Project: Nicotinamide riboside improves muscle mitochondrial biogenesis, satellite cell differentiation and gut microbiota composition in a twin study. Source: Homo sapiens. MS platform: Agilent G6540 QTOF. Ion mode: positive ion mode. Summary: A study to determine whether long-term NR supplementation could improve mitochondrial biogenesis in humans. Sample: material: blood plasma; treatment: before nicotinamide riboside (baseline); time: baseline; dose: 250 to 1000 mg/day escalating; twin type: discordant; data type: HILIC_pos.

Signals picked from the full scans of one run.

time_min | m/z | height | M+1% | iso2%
5.27 | 220.031 | 5.2e2 | - | -
5.27 | 308.291 | 4.9e2 | - | -
5.27 | 136.111 | 3.9e2 | - | -
5.28 | 685.433 | 9.0e2 | - | -
5.28 | 226.161 | 6.4e2 | - | -
5.29 | 213.196 | 4.6e2 | - | -
5.29 | 199.104 | 4.3e2 | - | -
5.30 | 330.098 | 6.6e2 | - | -
5.30 | 702.532 | 5.0e2 | - | -
5.30 | 237.231 | 4.6e2 | - | -
5.30 | 233.062 | 4.1e2 | - | -
5.31 | 212.145 | 9.6e2 | - | -
5.31 | 414.267 | 7.8e2 | - | -
5.31 | 383.385 | 5.0e2 | - | -
5.31 | 513.417 | 4.7e2 | - | -
5.33 | 123.044 | 1.7e3 | - | -
5.33 | 266.172 | 9.8e2 | - | -
5.33 | 251.181 | 7.6e2 | - | -
5.33 | 143.081 | 6.4e2 | - | -
5.34 | 501.198 | 2.1e3 | - | -
5.34 | 359.124 | 1.8e3 | 29 | -
5.34 | 416.146 | 1.3e3 | - | -
5.34 | 119.049 | 1.1e3 | - | -
5.34 | 599.235 | 9.1e2 | - | -
5.34 | 156.110 | 6.7e2 | - | -
5.34 | 670.269 | 6.4e2 | - | -
5.34 | 472.170 | 6.1e2 | - | -
5.34 | 528.194 | 5.9e2 | - | -
5.34 | 281.197 | 5.0e2 | - | -
5.34 | 147.043 | 4.7e2 | - | -
5.34 | 446.133 | 4.4e2 | - | -
5.34 | 432.119 | 4.2e2 | - | -
5.35 | 239.149 | 1.0e3 | - | -
5.35 | 312.361 | 6.2e2 | - | -
5.35 | 334.136 | 5.8e2 | - | -
5.36 | 79.990 | 9.5e2 | - | -
5.36 | 336.311 | 6.3e2 | - | -
5.36 | 362.329 | 5.2e2 | - | -
5.36 | 644.491 | 4.7e2 | - | -
5.36 | 198.158 | 4.1e2 | - | -
5.36 | 196.125 | 4.0e2 | - | -
5.37 | 386.123 | 1.6e3 | 21 | -
5.37 | 424.364 | 9.1e2 | 45 | -
5.37 | 376.301 | 8.8e2 | - | -
5.37 | 309.226 | 7.8e2 | - | -
5.37 | 439.382 | 7.6e2 | - | -
5.37 | 215.138 | 5.3e2 | - | -
5.37 | 289.071 | 5.0e2 | - | -
5.37 | 266.223 | 4.2e2 | - | -
5.37 | 122.054 | 4.1e2 | - | -
5.37 | 145.097 | 4.1e2 | - | -
5.38 | 474.186 | 6.7e2 | - | -
5.38 | 224.093 | 6.0e2 | - | -
5.38 | 199.099 | 5.1e2 | - | -
5.38 | 378.323 | 4.9e2 | - | -
5.38 | 65.018 | 4.7e2 | - | -
5.40 | 350.326 | 1.1e3 | - | -
5.40 | 228.196 | 8.9e2 | - | -
5.40 | 394.163 | 5.6e2 | - | -
5.40 | 469.390 | 5.2e2 | - | -
5.40 | 315.089 | 5.1e2 | - | -
5.41 | 240.096 | 1.3e3 | - | -
5.41 | 406.329 | 1.2e3 | - | -
5.41 | 114.055 | 5.8e2 | - | -
5.42 | 395.358 | 6.2e2 | - | -
5.43 | 199.102 | 7.8e2 | - | -
5.43 | 145.049 | 7.1e2 | - | -
5.43 | 483.404 | 7.0e2 | - | -
5.43 | 185.128 | 5.0e2 | - | -
5.44 | 241.128 | 1.1e3 | - | -
5.44 | 367.142 | 9.8e2 | - | -
5.44 | 685.436 | 9.1e2 | - | -
5.44 | 150.112 | 6.6e2 | - | -
5.44 | 168.121 | 5.5e2 | - | -
5.44 | 336.316 | 5.3e2 | - | -
5.44 | 171.186 | 5.3e2 | - | -
5.44 | 457.159 | 5.2e2 | - | -
5.44 | 57.033 | 4.9e2 | - | -
5.44 | 408.177 | 4.4e2 | - | -
5.45 | 221.026 | 2.1e3 | - | -
5.45 | 56.049 | 9.6e2 | - | -
5.45 | 376.301 | 9.5e2 | - | -
5.45 | 237.170 | 8.5e2 | - | -
5.45 | 163.060 | 7.9e2 | - | -
5.45 | 251.184 | 7.9e2 | - | -
5.45 | 289.074 | 6.7e2 | - | -
5.45 | 265.022 | 6.4e2 | - | -
5.45 | 141.071 | 4.6e2 | - | -
5.46 | 82.945 | 7.3e2 | - | -
5.46 | 225.131 | 7.1e2 | - | -
5.46 | 212.175 | 6.8e2 | - | -
5.46 | 89.060 | 5.5e2 | - | -
5.46 | 333.300 | 4.7e2 | - | -
5.47 | 80.948 | 1.3e3 | - | -
5.47 | 188.103 | 1.2e3 | - | -
5.47 | 390.105 | 3.9e2 | - | -
5.48 | 206.061 | 5.7e2 | - | -
5.48 | 628.497 | 4.7e2 | - | -
5.48 | 865.495 | 4.0e2 | - | -
5.49 | 152.071 | 8.1e2 | - | -
